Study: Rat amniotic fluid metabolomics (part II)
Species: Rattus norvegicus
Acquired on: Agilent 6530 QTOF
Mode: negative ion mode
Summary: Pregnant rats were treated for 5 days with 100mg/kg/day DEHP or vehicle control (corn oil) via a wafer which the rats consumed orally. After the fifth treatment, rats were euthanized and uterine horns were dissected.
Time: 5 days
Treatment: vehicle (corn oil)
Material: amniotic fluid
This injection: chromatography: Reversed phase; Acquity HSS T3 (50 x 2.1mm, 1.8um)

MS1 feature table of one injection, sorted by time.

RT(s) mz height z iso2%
1564 844.647 2.9e3 1 55
1565 940.620 4.2e3 1 30
1565 854.674 2.6e3 1 30
1565 203.885 1.5e3 - -
1565 190.906 1.1e3 - -
1565 269.841 1.2e3 - -
1566 778.574 3.0e3 1 18
1566 728.561 2.0e3 1 -
1566 202.868 8.9e2 - -
1567 270.847 1.0e3 - -
1567 162.933 9.8e2 - -
1567 201.881 2.4e3 - -
1567 245.893 1.3e3 - -
1568 271.837 1.0e3 - -
1569 857.677 1.2e3 - -
1569 268.855 1.1e3 - -
1569 174.878 1.1e3 - -
1569 858.676 1.1e3 - -
1569 291.786 1.1e3 - -
1570 289.831 1.1e3 - -
1570 231.870 1.6e3 - -
1571 328.891 1.0e3 - -
1571 246.886 1.0e3 - -
1571 232.914 1.4e3 - -
1571 195.849 1.2e3 - -
1572 298.859 9.5e2 - -
1573 166.922 1.5e3 - -
1573 158.892 9.7e2 - -
1574 885.549 1.0e3 - -
1575 248.966 1.5e3 - -
1575 222.842 1.0e3 - -
1575 249.844 2.4e3 - -
1575 270.852 9.7e2 - -
1575 189.914 9.5e2 - -
1575 509.290 8.9e2 - -
1576 287.833 1.7e3 - -
1576 285.879 1.3e3 - -
1576 225.798 9.6e2 - -
1576 271.840 9.1e2 - -
1576 508.871 9.0e2 - -
